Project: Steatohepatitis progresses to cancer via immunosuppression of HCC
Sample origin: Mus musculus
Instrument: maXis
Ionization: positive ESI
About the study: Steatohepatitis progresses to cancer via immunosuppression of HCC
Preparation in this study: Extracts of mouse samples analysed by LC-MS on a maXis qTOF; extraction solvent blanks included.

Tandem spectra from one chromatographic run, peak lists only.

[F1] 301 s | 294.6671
mass/charge	81.069	113.969	119.090	130.977	131.083	145.100	157.029	163.005	167.083	181.100	184.124	193.100	195.116	197.136	203.083	210.141	221.125	223.106	232.114	233.134	236.154	245.121	251.172	252.127	253.123	261.181	275.197	282.152
abundance	37	46	29	25	22	85	45	25	30	100	25	39	40	25	55	24	35	30	29	25	48	28	33	29	23	24	31	26

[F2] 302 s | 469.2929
mass/charge	147.118	175.148	201.167	207.137	209.162	305.172	316.159	355.263	371.258	383.255	401.255	410.255	411.220	419.265	419.757	429.231	431.274	431.320	432.289	446.266	446.783	447.240	457.788	458.291	465.253	466.268	467.192	467.321
abundance	30	28	16	14	15	20	15	46	22	15	15	50	24	68	20	50	65	15	13	17	16	93	52	26	100	25	16	13

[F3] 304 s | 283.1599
mass/charge	109.102	133.042	143.053	147.069	154.096	168.093	176.073	179.050	188.096	191.109	196.112	197.111	204.104	206.116	207.059	212.116	215.123	219.124	224.084	224.123	224.281	233.129	236.134	240.233	242.138	251.140	253.105	260.148
abundance	11	12	14	15	17	16	31	13	16	32	12	12	12	12	17	12	24	19	13	100	13	48	12	22	22	43	13	13

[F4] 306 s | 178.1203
mass/charge	98.975	119.045	120.082	136.112	153.007	178.120
abundance	9	12	8	10	10	100

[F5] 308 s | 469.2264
mass/charge	79.023	109.103	119.087	127.112	135.118	145.097	147.121	173.133	175.117	185.129	241.156	271.211	289.206	331.866	353.244	371.258	372.254	375.283	413.293	417.300	429.257	431.264	431.314	432.317	437.784	445.767	467.164	469.223
abundance	13	19	17	11	15	14	26	14	17	13	11	15	11	13	14	100	19	11	14	11	19	11	16	17	12	14	17	15

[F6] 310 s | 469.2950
mass/charge	147.117	159.116	171.115	181.121	199.140	355.259	373.271	410.258	410.751	411.221	429.230	430.228	431.275	437.272	437.485	437.775	438.281	445.219	446.278	446.780	447.241	448.238	448.291	448.782	449.280	457.786	458.289	465.256
abundance	5	4	3	3	4	18	7	3	4	7	17	8	12	38	3	9	4	3	100	36	58	15	4	8	6	10	9	8

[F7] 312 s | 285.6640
mass/charge	85.067	93.071	175.029	179.087	187.092	196.094	203.098	206.112	210.126	211.115	215.117	224.124	226.121	233.086	233.130	242.136	244.126	245.140	251.144	254.146	260.144	262.864	263.151	271.121	272.154	274.154	283.118	283.163
abundance	18	6	5	7	6	12	8	28	5	6	45	100	9	6	80	34	5	6	18	21	39	6	53	7	76	30	8	17

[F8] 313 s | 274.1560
mass/charge	85.066	95.088	117.076	121.102	127.073	149.125	182.096	195.134	199.151	201.118	202.060	207.109	215.118	222.112	223.109	224.124	225.123	232.942	233.131	237.156	242.136	243.109	247.112	251.136	255.159	256.163	263.143	272.151
abundance	22	22	21	35	21	21	21	21	40	22	24	28	100	24	24	76	39	33	35	24	30	24	24	45	31	38	73	25

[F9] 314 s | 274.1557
mass/charge	83.086	130.075	135.118	152.047	159.113	159.812	166.097	171.111	178.091	194.083	195.133	196.141	205.101	215.118	224.125	233.131	235.126	236.135	243.102	255.155	255.178	260.139	263.146	265.107	267.123	268.930	272.155	274.156
abundance	48	21	21	30	46	27	26	25	24	30	45	33	25	100	69	90	21	24	24	31	25	45	30	21	24	23	80	46

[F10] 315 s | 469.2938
mass/charge	105.069	145.100	147.118	159.115	173.133	185.131	355.261	356.263	373.275	411.223	419.261	419.763	429.229	431.269	432.279	437.273	437.772	438.265	446.278	446.779	447.240	447.779	448.246	448.780	449.283	457.785	458.302	465.251
abundance	3	4	6	4	5	4	11	4	5	12	5	4	21	12	4	40	7	4	100	49	55	5	17	10	7	12	4	10

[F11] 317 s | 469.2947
mass/charge	81.073	133.104	135.115	147.114	161.130	213.160	355.261	373.272	391.283	410.254	411.217	419.256	428.272	429.228	431.276	437.274	437.764	439.263	446.187	446.278	446.779	447.242	447.284	448.245	448.786	451.233	465.244	467.264
abundance	6	7	9	8	6	10	22	8	8	6	9	6	7	22	25	41	10	6	6	100	42	78	12	13	10	8	11	8

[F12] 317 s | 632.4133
mass/charge	144.102	159.119	193.118	227.105	282.117	302.125	306.257	355.264	391.280	429.228	430.240	431.266	436.764	447.237	448.233	465.249	467.245	483.268	484.257	520.285	536.235	588.844	605.393	605.910	612.375	623.399	624.409	632.412
abundance	10	13	9	12	10	9	10	18	13	18	12	9	11	30	18	17	12	18	11	10	28	10	12	13	10	12	20	100

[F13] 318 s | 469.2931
mass/charge	159.115	173.131	215.138	337.246	355.257	356.262	373.277	411.223	412.237	428.773	429.231	430.236	431.274	431.355	435.244	437.270	437.534	437.779	446.279	446.789	447.243	448.167	448.236	448.782	449.279	451.322	457.788	466.283
abundance	16	11	7	11	8	9	10	16	7	11	39	8	13	8	7	35	8	8	96	38	100	10	19	16	31	11	21	11

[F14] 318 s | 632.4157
mass/charge	91.054	149.093	355.261	356.274	371.159	392.289	393.216	406.187	410.260	419.282	419.745	428.187	429.177	430.259	431.251	437.458	447.238	447.705	448.248	465.256	466.248	471.356	536.218	538.252	548.257	613.365	630.248	632.406
abundance	8	8	16	8	11	8	10	8	10	9	9	8	9	7	8	8	35	8	10	10	9	9	13	8	8	7	8	100

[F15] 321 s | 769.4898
mass/charge	109.092	121.104	131.088	151.155	161.132	173.126	187.148	219.212	231.141	241.203	278.789	279.230	280.234	301.170	337.241	341.206	353.236	355.262	356.263	373.275	374.274	391.292	392.281	431.266	496.744	499.241	530.292	766.287
abundance	2	2	2	2	2	2	3	2	3	3	3	100	15	2	2	3	2	18	5	10	2	10	4	3	2	2	2	3

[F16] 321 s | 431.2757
mass/charge	137.125	138.056	142.081	159.115	163.138	171.135	175.113	183.119	195.118	222.103	227.148	268.185	272.811	284.165	289.206	377.197	395.294	409.259	411.289	412.303	413.297	415.263	417.318	419.512	429.190	429.256	429.294	431.280
abundance	15	14	12	22	14	13	13	13	11	11	12	11	12	12	14	14	28	12	29	13	26	16	13	17	21	37	35	100

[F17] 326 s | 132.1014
mass/charge	86.097	87.094	132.103
abundance	100	8	73

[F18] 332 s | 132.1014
mass/charge	86.098	87.098	132.101
abundance	78	14	100

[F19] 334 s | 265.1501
mass/charge	121.086	134.013	139.005	149.086	167.070	170.078	196.089	199.069	199.144	202.112	202.129	203.055	205.116	206.117	207.063	215.118	215.181	217.078	218.140	224.125	224.221	233.130	237.995	242.133	245.144	251.135	254.143	263.151
abundance	8	8	7	7	7	18	7	9	9	7	8	7	8	8	7	25	7	9	7	100	10	13	7	50	8	10	26	26

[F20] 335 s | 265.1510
mass/charge	97.990	107.085	123.115	133.099	141.029	147.108	167.104	170.082	171.086	178.099	183.084	184.089	191.099	199.063	203.097	215.120	224.125	224.993	225.097	233.094	233.128	242.135	243.085	244.114	251.139	254.148	260.144	263.145
abundance	9	8	9	11	8	8	10	15	9	10	9	8	13	10	8	32	100	9	8	10	53	79	8	8	20	50	13	25

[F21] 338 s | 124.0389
mass/charge	79.038	90.947	124.040
abundance	5	5	100

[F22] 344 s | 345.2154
mass/charge	146.060	147.054	157.065	161.070	170.061	172.038	172.070	183.066	184.072	187.085	190.048	199.086	201.107	206.064	211.091	217.066	219.071	228.091	240.228	283.220	284.199	285.192	293.175	299.214	308.260	327.217	343.177	345.214
abundance	9	6	3	5	8	5	5	3	16	11	5	8	3	7	3	5	7	3	5	3	15	33	4	3	3	4	4	100

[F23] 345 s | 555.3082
mass/charge	85.027	91.056	122.026	130.085	131.919	137.136	157.049	189.167	333.202	333.231	357.267	378.250	426.270	431.239	454.302	455.208	455.313	456.313	457.309	472.298	473.312	535.276	535.338	537.330	552.340	553.221	553.323	555.311
abundance	4	4	4	4	3	3	3	4	3	3	2	3	3	2	3	3	61	23	3	3	3	5	3	3	3	5	5	100

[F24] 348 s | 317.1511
mass/charge	109.102	120.075	134.097	147.118	155.077	158.027	165.053	175.156	180.027	180.100	181.121	182.095	196.057	204.031	210.077	216.117	224.066	234.115	240.053	243.067	258.063	258.138	261.053	300.198	303.173	304.174	305.173	315.338
abundance	9	15	10	11	12	11	9	12	10	100	11	16	10	10	9	11	10	10	17	18	39	14	14	10	22	21	11	10

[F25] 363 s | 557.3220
mass/charge	81.036	85.029	102.073	122.029	130.084	144.101	149.041	178.135	210.107	215.036	231.087	274.115	293.203	305.254	322.211	335.227	342.219	360.722	395.304	397.119	428.992	441.327	445.331	505.739	509.298	555.215	555.305	557.325
abundance	2	4	2	5	4	3	3	2	3	2	2	3	3	3	2	10	2	2	3	3	2	2	3	2	3	3	4	100

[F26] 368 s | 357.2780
mass/charge	81.071	97.089	110.105	134.073	135.117	147.114	149.099	149.129	152.045	159.112	175.144	201.160	209.160	213.136	215.178	218.195	227.879	243.169	249.165	251.179	261.186	297.211	321.260	326.711	355.115	355.158	355.269	357.278
abundance	13	6	6	6	11	8	6	8	8	5	10	10	12	7	7	6	11	8	6	7	15	6	7	6	10	9	7	100

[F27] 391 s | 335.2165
mass/charge	81.067	101.061	134.042	135.114	151.054	173.009	173.136	174.898	175.083	184.989	189.007	191.019	237.165	247.102	264.220	276.160	281.166	287.084	295.126	295.152	296.122	312.672	319.201	319.221	319.262	329.168	333.176	335.218
abundance	9	11	11	8	9	11	9	8	8	10	8	10	8	8	11	9	9	8	10	9	8	8	8	9	10	9	13	100

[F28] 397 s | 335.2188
mass/charge	110.072	120.084	138.137	169.104	175.067	191.055	194.090	205.114	209.111	227.113	235.168	239.084	254.160	261.119	261.155	263.010	267.125	272.136	277.153	278.964	291.172	301.214	303.177	315.207	317.284	319.230	333.661	335.216
abundance	11	12	9	15	8	15	17	10	9	16	11	12	9	19	10	14	8	12	13	11	8	9	12	7	10	15	12	100

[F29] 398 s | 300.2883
mass/charge	83.087	95.087	123.020	133.063	149.133	156.045	169.049	186.990	206.906	231.221	232.147	234.890	237.128	238.125	239.175	246.154	253.128	256.146	265.157	270.098	270.277	280.233	281.110	282.272	283.281	283.318	284.291	300.291
abundance	11	15	19	11	11	9	11	11	12	9	12	11	10	11	11	15	11	14	12	15	10	10	12	19	23	16	13	100

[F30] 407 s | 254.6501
mass/charge	81.071	95.083	119.083	137.060	141.020	150.061	166.081	170.080	180.088	185.114	186.926	187.048	192.101	198.113	207.125	213.078	215.179	216.127	225.130	227.773	231.099	233.087	233.127	234.135	237.141	243.140	246.142	253.058
abundance	5	6	4	8	4	10	5	4	5	6	6	5	4	6	5	5	4	8	34	5	8	5	47	100	7	28	12	6

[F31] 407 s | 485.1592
mass/charge	90.056	107.045	109.099	141.072	165.015	177.018	195.027	229.042	253.033	271.057	273.073	279.232	285.078	297.072	298.077	299.255	300.261	313.278	379.112	379.225	380.118	381.124	391.120	392.122	437.265	482.336	483.219	485.156
abundance	27	14	13	9	60	66	36	11	10	79	18	15	27	50	14	25	10	11	48	9	36	9	72	20	19	11	9	100

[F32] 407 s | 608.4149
mass/charge	161.128	195.134	243.208	285.241	321.254	355.242	356.258	357.275	358.288	359.283	396.231	411.262	412.772	413.232	429.225	431.242	432.246	433.255	447.240	448.237	449.254	450.255	467.270	468.263	599.423	605.337	606.367	608.418
abundance	12	11	8	12	8	7	9	73	27	10	7	7	10	33	8	31	17	7	27	8	40	19	10	12	16	9	12	100

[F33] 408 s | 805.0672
mass/charge	215.173	329.245	330.247	347.252	355.262	357.277	358.283	373.275	408.313	410.265	410.321	411.216	411.266	412.222	412.277	413.263	414.266	415.279	416.284	417.289	432.247	433.290	434.297	608.419	608.920	609.426	785.589	786.577
abundance	3	9	2	6	3	29	4	3	2	5	11	10	4	3	2	36	6	100	22	3	3	17	6	9	15	3	3	2

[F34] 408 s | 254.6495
mass/charge	83.089	93.072	109.101	132.045	161.128	163.040	169.081	177.085	186.136	191.095	197.093	203.138	216.135	217.157	221.044	225.133	229.073	231.085	233.126	234.070	234.135	237.143	242.141	243.139	245.138	246.099	246.148	248.142
abundance	24	27	13	15	12	20	14	51	18	12	11	13	13	11	13	100	13	18	29	15	89	12	14	26	41	13	65	27

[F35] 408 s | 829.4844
mass/charge	299.256	303.122	357.274	357.322	369.228	392.137	409.158	416.213	419.297	433.200	433.300	434.204	435.200	437.191	437.278	438.192	439.198	439.269	440.205	440.270	441.279	443.274	490.656	557.305	752.118	808.422	825.568	829.474
abundance	13	2	1	2	2	1	1	2	1	6	1	5	1	100	4	22	6	1	1	11	3	1	2	1	1	1	1	2

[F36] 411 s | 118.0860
mass/charge	115.071	118.086
abundance	10	100

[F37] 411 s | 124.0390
mass/charge	123.055	123.089	124.039	124.084
abundance	12	3	100	10

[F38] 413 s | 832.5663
mass/charge	165.125	195.138	199.146	268.259	299.255	300.260	321.260	339.264	355.260	357.275	358.280	359.285	375.286	376.310	379.221	383.292	401.303	402.313	419.312	422.264	437.192	438.195	440.195	440.276	441.278	442.288	829.616	830.624
abundance	4	4	4	4	53	10	4	6	5	58	13	6	7	4	4	13	21	7	14	8	52	9	5	100	24	6	7	4

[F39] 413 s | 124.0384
mass/charge	84.959	124.040
abundance	12	100

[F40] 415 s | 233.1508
mass/charge	131.081	168.947	174.099	175.105	193.098	206.147	213.045	213.083	233.151
abundance	7	8	7	6	9	7	10	9	100

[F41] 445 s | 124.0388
mass/charge	107.059	124.040
abundance	7	100

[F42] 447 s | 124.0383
mass/charge	80.045	96.048	124.039
abundance	3	12	100

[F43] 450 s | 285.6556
mass/charge	81.071	103.010	104.106	109.103	118.920	131.001	136.929	139.032	158.042	162.946	164.094	164.904	167.023	184.071	190.969	198.936	214.004	220.133	224.084	228.973	241.268	246.102	253.143	261.049	266.287	267.891	268.141	277.155
abundance	22	37	39	22	47	33	32	26	25	25	35	22	19	100	41	20	22	20	23	40	24	22	62	22	23	22	26	39

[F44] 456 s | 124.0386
mass/charge	113.962	124.038
abundance	6	100

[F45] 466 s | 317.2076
mass/charge	143.038	159.116	166.008	173.126	190.952	203.174	207.101	263.230	268.140	277.141	281.155	281.255	293.183	295.689	297.292	301.215	302.168	315.190	317.206
abundance	5	4	7	5	4	6	8	3	8	7	7	12	3	10	5	9	5	3	100

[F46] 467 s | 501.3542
mass/charge	104.108	141.070	218.151	236.124	249.256	307.165	313.274	314.283	325.654	332.199	336.138	337.077	376.228	383.013	385.358	405.196	431.173	443.245	447.767	459.248	461.173	462.260	467.279	468.931	498.277	499.326	499.374	501.354
abundance	6	3	2	3	2	2	12	8	3	4	3	2	3	3	3	3	4	8	3	6	3	3	3	2	3	8	23	100

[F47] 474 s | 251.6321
mass/charge	97.061	107.086	112.120	113.035	118.922	127.123	136.929	154.939	155.105	165.165	167.085	172.948	174.845	189.083	189.156	193.063	209.130	211.952	212.125	228.183	235.170	236.157
abundance	54	35	52	37	80	48	100	46	37	37	52	57	41	46	50	52	37	57	41	56	35	37

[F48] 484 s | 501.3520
mass/charge	126.022	184.072	201.116	213.127	222.024	227.131	251.201	252.183	263.162	277.147	334.310	339.259	395.274	397.248	415.242	426.177	433.262	434.262	451.274	452.279	459.263	466.394	469.289	479.269	483.320	498.346	499.344	501.353
abundance	5	5	5	5	5	5	4	5	5	5	5	5	5	5	8	5	19	4	39	11	5	5	5	11	4	9	58	100

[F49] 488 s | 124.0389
mass/charge	84.964	124.039
abundance	5	100

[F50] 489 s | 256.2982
mass/charge	118.927	130.082	157.098	166.972	168.984	184.149	186.072	194.989	195.112	196.093	203.147	212.917	213.165	238.215	239.148	240.115	252.022	256.297
abundance	7	5	6	6	6	11	6	7	5	5	8	8	5	8	7	11	5	100

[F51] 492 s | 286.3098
mass/charge	83.085	110.996	113.064	123.039	135.012	137.136	187.028	193.159	205.012	235.095	239.140	251.191	258.243	259.127	266.145	267.237	269.983	275.141	277.122	277.845	284.334	286.313
abundance	13	9	7	16	12	10	11	10	16	17	15	12	16	6	17	13	14	6	9	18	44	100
